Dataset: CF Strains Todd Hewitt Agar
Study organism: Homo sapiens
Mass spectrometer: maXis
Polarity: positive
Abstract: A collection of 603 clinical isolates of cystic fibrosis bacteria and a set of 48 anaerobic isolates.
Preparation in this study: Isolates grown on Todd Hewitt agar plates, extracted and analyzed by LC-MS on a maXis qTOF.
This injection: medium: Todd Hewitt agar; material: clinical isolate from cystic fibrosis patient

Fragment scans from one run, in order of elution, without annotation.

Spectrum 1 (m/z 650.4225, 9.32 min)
VS, 50-100% | 568.4156 590.4045 650.4232
S, 20-50% | 326.1568 344.1682 456.2919 569.4170 591.4093
M, 5-20% | 121.0291 252.1681 260.1155 266.1372 304.1566 305.1449 356.0001 413.2625 537.2751 648.4319

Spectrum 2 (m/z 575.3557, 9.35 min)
VS, 50-100% | 575.3547
S, 20-50% | 572.3920 573.3541 573.4275
M, 5-20% | 91.0515 117.0536 199.1272 262.1427 267.0935 295.1905 401.2222 403.1977 461.2711 461.2862 463.2183 464.2498 465.3022 535.3375

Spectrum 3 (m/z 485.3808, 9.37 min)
VS, 50-100% | 485.3799
M, 5-20% | 116.0514 140.0664 143.0156 151.0759 151.8368 157.0867 160.9749 178.1155 181.9457 194.0766 289.1389 362.0270 414.2632 447.3066 451.3647 483.3295 483.5524

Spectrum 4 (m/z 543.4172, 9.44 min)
VS, 50-100% | 543.4208
S, 20-50% | 156.0644 183.0667 184.8882 185.0784 207.0649 258.1305 482.3879 483.3849
M, 5-20% | 137.0567 198.0877 201.0815 225.0759 240.1249 260.1315 279.1585 370.2575 371.2649

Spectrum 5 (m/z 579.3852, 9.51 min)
VS, 50-100% | 465.2448 577.3678 579.3881
S, 20-50% | 467.2558 539.3214
M, 5-20% | 136.0487 184.8917 194.1954 279.0499 344.2569 347.2510 355.1339 393.2177 407.2360 466.2392 519.3636 539.3825 566.4550

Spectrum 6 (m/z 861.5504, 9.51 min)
VS, 50-100% | 471.2365 527.3005
S, 20-50% | 200.1240 415.1689 416.1696 528.2997
M, 5-20% | 218.1069 465.3315 472.2353 564.2417 581.2471 582.2404 619.2854 620.2885 638.3113 675.3452 731.4242 732.4143

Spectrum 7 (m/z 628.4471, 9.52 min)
VS, 50-100% | 219.1734 229.1048 266.1377 275.1623 284.1492 290.1390 308.1497 355.0701 456.2912
S, 20-50% | 87.0415 207.1381 219.1018 223.0604 280.1534 301.0594 356.0605 463.3086 568.4219

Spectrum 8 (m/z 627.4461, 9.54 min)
VS, 50-100% | 355.0680
S, 20-50% | 219.1005 223.0642 225.0418 285.0097 299.0608 356.0726 359.0242 371.0984 463.3008
M, 5-20% | 266.1384 281.0494 308.1522 309.1478 326.1467 344.1689 429.0905 441.2221

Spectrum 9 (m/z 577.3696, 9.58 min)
VS, 50-100% | 537.3105
S, 20-50% | 538.3126 577.3703
M, 5-20% | 132.1058 140.0780 143.1057 168.0754 241.0704 242.1551 288.9391 403.2073 404.2102 405.8253 467.2488 469.2939 515.3292 539.3155 575.3389

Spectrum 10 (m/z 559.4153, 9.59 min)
VS, 50-100% | 177.0882
S, 20-50% | 178.0894 347.1397 403.2039
M, 5-20% | 168.0705 193.1205 196.8668 223.0657 291.0817 309.2011 404.2048 414.2950 446.2516 448.2683 459.2631 460.2839 515.3290 516.3278

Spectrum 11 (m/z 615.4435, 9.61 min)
VS, 50-100% | 615.4442
M, 5-20% | 86.0939 95.0881 111.0836 133.0849 155.0970 192.0764 219.0886 220.0577 229.0868 335.8986 366.1648 393.9631 456.2933 474.1770 528.3863 612.4142 613.3544

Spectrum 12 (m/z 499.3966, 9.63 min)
VS, 50-100% | 499.3950
M, 5-20% | 122.0722 142.0541 212.2341 223.0937 241.2278 312.2931 329.2498 331.2150 340.3252 389.3091 400.7073 406.4982 461.9713 465.5116 473.4370 474.4151 497.3990

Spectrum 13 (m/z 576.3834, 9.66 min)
VS, 50-100% | 537.3074 576.3753
S, 20-50% | 538.3106
M, 5-20% | 87.0446 96.9229 144.0768 153.0096 174.1000 175.1297 177.1745 210.1149 220.1461 225.1114 338.2635 447.2510 559.4318 574.5095 574.5984

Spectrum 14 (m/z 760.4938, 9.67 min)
VS, 50-100% | 760.4968
S, 20-50% | 184.0728 757.5104 758.4903
M, 5-20% | 109.1021 132.1022 163.1485 186.1308 339.1820 569.4302 588.3390 645.4481 648.3533 697.4447 700.4693 701.4754 702.4605 758.0035

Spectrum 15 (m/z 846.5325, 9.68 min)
VS, 50-100% | 846.5320
S, 20-50% | 786.5109 843.5333 844.5137
M, 5-20% | 232.1661 304.1198 368.1875 379.2397 389.1797 434.4500 463.3011 478.3940 487.2305 597.6553 656.3676 676.3857 783.4961 807.9913

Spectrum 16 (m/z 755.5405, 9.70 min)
VS, 50-100% | 132.1037 755.5338
S, 20-50% | 117.0923 157.1039 186.1246 280.1510 299.1667 340.1722 568.4333
M, 5-20% | 217.0995 244.1646 273.1862 392.2802 447.2765 452.2958 455.2400 505.3266 650.4936

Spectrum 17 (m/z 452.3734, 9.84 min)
VS, 50-100% | 413.2655
S, 20-50% | 301.1399 414.2686
M, 5-20% | 136.1123 155.1044 171.0065 182.1143 189.0136 210.1080 302.1432
W, 0-5% | 135.0812 150.0960 190.0202 270.9667 304.2862 356.3374 413.3430 415.2845

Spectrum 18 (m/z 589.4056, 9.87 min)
VS, 50-100% | 199.1303
S, 20-50% | 413.2630
M, 5-20% | 121.1187 135.0766 188.1077 190.1209 198.1211 200.1366 217.1333 231.9450 261.1486 286.1443 310.3223 414.2635 434.2894 459.3515 462.2903 549.3777

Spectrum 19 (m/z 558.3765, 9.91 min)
VS, 50-100% | 386.2271 558.3753
S, 20-50% | 111.1192 133.0648 149.0593 167.0660 178.0570 184.8880 207.1219 223.0622 234.1076 236.1296 237.1113 358.2802 498.3547 500.3674 515.3183 555.4205

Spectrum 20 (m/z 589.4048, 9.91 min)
VS, 50-100% | 199.1295
S, 20-50% | 286.1425 291.2326 406.2168 413.2719 587.5449
M, 5-20% | 133.0832 188.1132 191.1106 197.1134 220.1049 230.1532 235.1398 258.1472 304.1532 378.2243 585.3412 587.4521

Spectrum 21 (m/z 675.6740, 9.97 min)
VS, 50-100% | 338.3395
S, 20-50% | 95.0880 115.0757 121.1033 135.1135 149.1296 157.0889 168.0343 170.1558 184.1707 223.2036 240.2315 279.0797 311.1571 355.2836 371.2147 386.2478 414.2907

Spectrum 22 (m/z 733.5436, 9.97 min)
VS, 50-100% | 733.5430
S, 20-50% | 184.0761 591.5290 592.5388
M, 5-20% | 102.0901 127.0753 132.1012 184.8908 191.1050 200.1211 209.1380 277.2794 337.2224 385.2756 561.4743 730.4439 730.4848 731.5336

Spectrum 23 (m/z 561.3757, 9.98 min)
VS, 50-100% | 561.3736
S, 20-50% | 237.1125 559.3787
M, 5-20% | 135.1183 176.0730 184.0673 190.0733 205.1683 209.1164 222.1388 223.0585 238.1141 310.3023 449.2550 482.8090 521.3774 558.3803 559.5148

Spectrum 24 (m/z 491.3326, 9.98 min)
VS, 50-100% | 379.2045 491.3324
S, 20-50% | 321.1228 362.2195 380.2093 488.3615
M, 5-20% | 81.0730 143.1034 169.0874 329.1418 377.1934 433.3653 446.3354 447.3271 451.2881 488.4207 489.2994 489.3737

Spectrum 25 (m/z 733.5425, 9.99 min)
VS, 50-100% | 733.5457
S, 20-50% | 175.1299 184.0691 562.3796 591.5275 592.5361
M, 5-20% | 155.1070 185.0801 188.0642 203.1218 231.1496 288.1996 400.9942 437.2018 496.3008 563.3983 572.3789 669.4656

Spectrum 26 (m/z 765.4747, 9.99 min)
VS, 50-100% | 765.4760
S, 20-50% | 283.1185 705.4518 763.4734
M, 5-20% | 184.0970 265.1046 284.1183 339.1771 396.2908 477.3140 541.4578 577.4468 637.4845 647.3842 706.4526 733.9194 761.4937 762.4978

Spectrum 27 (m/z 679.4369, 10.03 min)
VS, 50-100% | 677.4152 679.4347
S, 20-50% | 477.3165
M, 5-20% | 175.0326 195.1011 237.0737 257.1040 311.1604 363.2703 381.2809 423.2768 424.2858 441.3031 567.3214 577.4492 619.4144 651.2849 676.4525

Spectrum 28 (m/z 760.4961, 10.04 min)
VS, 50-100% | 760.4918
S, 20-50% | 184.0718 758.4841
M, 5-20% | 62.0253 99.8550 100.0597 181.1259 237.1141 293.1865 335.2215 354.1758 366.2107 429.0228 477.3202 547.3207 590.3012 651.4080 703.4340

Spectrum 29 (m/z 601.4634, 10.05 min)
VS, 50-100% | 601.4643
M, 5-20% | 322.1651 599.1489
W, 0-5% | 130.1596 140.1016 148.0684 152.1479 187.1467 256.1010 259.1386 295.1938 317.6703 331.1974 359.0862 394.8242 402.8077 461.4422 473.3208

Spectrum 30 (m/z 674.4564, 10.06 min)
VS, 50-100% | 200.1661 674.4557
S, 20-50% | 156.1368 279.0887 617.4105 671.4437
M, 5-20% | 86.0996 100.0741 101.0965 142.1243 170.1581 193.0826 255.0935 320.1447 507.2926 545.3708 577.5099 614.4299
